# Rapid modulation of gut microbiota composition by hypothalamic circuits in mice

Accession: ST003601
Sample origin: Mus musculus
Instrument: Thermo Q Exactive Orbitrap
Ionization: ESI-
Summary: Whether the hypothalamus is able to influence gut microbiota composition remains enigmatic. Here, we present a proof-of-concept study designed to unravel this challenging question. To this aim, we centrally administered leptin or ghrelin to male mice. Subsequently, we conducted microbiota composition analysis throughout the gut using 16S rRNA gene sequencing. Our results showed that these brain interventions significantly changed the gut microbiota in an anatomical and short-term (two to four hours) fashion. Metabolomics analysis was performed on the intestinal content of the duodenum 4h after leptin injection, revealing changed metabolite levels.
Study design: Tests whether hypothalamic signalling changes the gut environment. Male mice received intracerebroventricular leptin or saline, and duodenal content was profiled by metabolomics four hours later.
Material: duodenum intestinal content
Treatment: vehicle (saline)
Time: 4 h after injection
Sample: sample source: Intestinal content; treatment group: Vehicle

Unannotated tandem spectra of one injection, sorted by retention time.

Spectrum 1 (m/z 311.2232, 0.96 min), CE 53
> 25 % at m/z 79.9577, 119.0517, 183.0131, 311.2238.
5–25 % at m/z 91.9916, 133.0674, 197.0284, 223.1708, 249.2221.
≤ 5 % at m/z 57.0345, 87.0459, 131.8485, 184.0213, 293.2118.

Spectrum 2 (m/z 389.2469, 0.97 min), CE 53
> 25 % at m/z 63.9625, 79.9577.
5–25 % at m/z 73.0194, 91.9927, 142.1781, 171.1819, 178.0406, 343.2648, 343.3721, 345.2818.

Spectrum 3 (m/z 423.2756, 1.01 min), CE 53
> 25 % at m/z 79.0328, 79.9581, 91.9921, 198.8005, 204.2389, 235.9267, 238.0760, 374.0170.

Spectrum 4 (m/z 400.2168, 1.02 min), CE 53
> 25 % at m/z 79.9578, 124.0089.
5–25 % at m/z 400.2176.
≤ 5 % at m/z 80.9658, 91.9909, 149.9883.

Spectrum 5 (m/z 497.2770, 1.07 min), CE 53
> 25 % at m/z 79.9578, 497.2777.
5–25 % at m/z 80.9656, 106.9819.
≤ 5 % at m/z 124.0082, 165.9558.

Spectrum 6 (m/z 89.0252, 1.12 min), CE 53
> 25 % at m/z 89.0251.
5–25 % at m/z 52.0107, 53.4458, 61.0283, 72.4228.

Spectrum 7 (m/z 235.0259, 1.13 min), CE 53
> 25 % at m/z 71.9430, 75.9199, 91.9903, 159.0917, 169.9803.

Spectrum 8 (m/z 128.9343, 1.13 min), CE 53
> 25 % at m/z 84.9437.
5–25 % at m/z 51.9487, 54.0914, 91.9922, 125.6241.

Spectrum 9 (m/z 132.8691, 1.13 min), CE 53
> 25 % at m/z 132.8692.
5–25 % at m/z 58.8918, 69.0620, 119.9690.

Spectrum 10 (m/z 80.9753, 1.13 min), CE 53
> 25 % at m/z 50.1957, 59.3212, 60.0598, 73.4229, 73.5502.

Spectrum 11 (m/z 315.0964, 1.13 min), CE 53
> 25 % at m/z 79.9577, 95.9532, 96.9612.
5–25 % at m/z 111.0064, 148.0553, 205.1230.

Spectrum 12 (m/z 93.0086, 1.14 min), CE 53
> 25 % at m/z 65.2070, 85.1634.

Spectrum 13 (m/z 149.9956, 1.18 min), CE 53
> 25 % at m/z 53.2311, 59.7982, 68.6288, 86.6011, 129.0052, 134.5427, 139.4686.

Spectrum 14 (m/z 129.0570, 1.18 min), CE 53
> 25 % at m/z 84.9439, 91.9930, 96.7619.
5–25 % at m/z 58.5992, 60.3822, 68.3752, 76.6187.

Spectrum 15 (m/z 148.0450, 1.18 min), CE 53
> 25 % at m/z 57.9757, 91.9900, 148.0452.
5–25 % at m/z 79.0135, 91.9954, 92.0577, 135.1142.

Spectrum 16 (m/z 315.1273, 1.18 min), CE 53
> 25 % at m/z 79.9577, 95.9532, 96.9612.
5–25 % at m/z 80.9659, 91.9909, 148.0543, 200.1619, 205.1239, 220.1477, 262.7571, 315.1278.
≤ 5 % at m/z 203.8112, 276.2912, 281.2981.

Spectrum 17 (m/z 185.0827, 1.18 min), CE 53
> 25 % at m/z 76.9334, 91.9934, 121.8393, 134.8543.

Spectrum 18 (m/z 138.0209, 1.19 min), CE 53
> 25 % at m/z 91.9903, 108.0230, 138.0211.
5–25 % at m/z 90.8906.

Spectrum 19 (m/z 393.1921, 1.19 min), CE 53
> 25 % at m/z 61.9884, 78.9260, 83.0142, 91.0197, 91.9896, 124.0182, 216.8053, 249.0771, 393.1898.

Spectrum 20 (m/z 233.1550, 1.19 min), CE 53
> 25 % at m/z 233.1550.
5–25 % at m/z 77.9255, 91.9887, 91.9936.

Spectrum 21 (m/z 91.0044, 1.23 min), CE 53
> 25 % at m/z 61.5412, 77.1836, 78.8142.

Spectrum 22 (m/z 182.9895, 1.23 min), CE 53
> 25 % at m/z 68.9959.
5–25 % at m/z 112.9872.

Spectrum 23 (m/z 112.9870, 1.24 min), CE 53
> 25 % at m/z 68.9958.
≤ 5 % at m/z 91.9926, 112.9871.

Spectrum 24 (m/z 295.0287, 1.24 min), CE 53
> 25 % at m/z 150.9901, 152.9695.
5–25 % at m/z 61.9883, 74.9909, 91.9924, 93.0023, 94.9981, 249.0234.
≤ 5 % at m/z 59.9674, 238.8237.

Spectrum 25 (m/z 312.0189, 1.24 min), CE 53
> 25 % at m/z 61.9883.
5–25 % at m/z 91.9907.
≤ 5 % at m/z 62.8761, 65.4844, 78.9730, 160.2503.

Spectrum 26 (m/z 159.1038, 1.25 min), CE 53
> 25 % at m/z 59.0140, 79.9350, 89.9656, 91.9916.

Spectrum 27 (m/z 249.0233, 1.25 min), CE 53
> 25 % at m/z 74.9911, 150.9908, 152.9694.
5–25 % at m/z 69.9847, 91.9933, 93.0026, 229.0072, 249.0237.

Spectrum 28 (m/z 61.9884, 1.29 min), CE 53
> 25 % at m/z 61.9883.

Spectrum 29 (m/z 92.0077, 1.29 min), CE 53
> 25 % at m/z 77.8303, 81.5977, 84.5871.

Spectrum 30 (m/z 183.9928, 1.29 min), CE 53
> 25 % at m/z 68.9959, 69.9993.
5–25 % at m/z 112.9869, 113.9904.

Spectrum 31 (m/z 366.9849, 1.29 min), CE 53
> 25 % at m/z 68.9958.
5–25 % at m/z 112.9871, 182.9902.
≤ 5 % at m/z 91.9925.

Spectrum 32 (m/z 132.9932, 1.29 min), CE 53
> 25 % at m/z 68.9959.
5–25 % at m/z 112.9871.
≤ 5 % at m/z 56.1567, 58.4085, 65.2759, 73.1519, 77.8172, 103.1623, 113.2969.

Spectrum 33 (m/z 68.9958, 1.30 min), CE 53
> 25 % at m/z 58.6386.

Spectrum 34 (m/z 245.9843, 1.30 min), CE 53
> 25 % at m/z 61.9883.
≤ 5 % at m/z 91.9878, 91.9932.

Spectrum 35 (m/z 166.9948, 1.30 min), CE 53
> 25 % at m/z 68.9958.
5–25 % at m/z 73.1826, 84.3234, 84.5501, 85.2238, 88.6676, 90.3036, 91.9912, 101.8195, 129.8111, 159.4219.

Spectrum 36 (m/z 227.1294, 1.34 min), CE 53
> 25 % at m/z 71.8759, 114.5804, 178.3881, 209.1840.

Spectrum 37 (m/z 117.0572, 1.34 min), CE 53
> 25 % at m/z 71.0505, 117.0572.
≤ 5 % at m/z 115.0415.

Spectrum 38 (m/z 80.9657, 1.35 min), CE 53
> 25 % at m/z 80.9657.

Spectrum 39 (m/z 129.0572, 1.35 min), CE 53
> 25 % at m/z 85.0665.
5–25 % at m/z 69.0347.
≤ 5 % at m/z 58.9725, 83.9418, 129.0581.

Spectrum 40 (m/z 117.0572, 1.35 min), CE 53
> 25 % at m/z 71.0507, 72.0538.
5–25 % at m/z 66.0103, 91.9905.
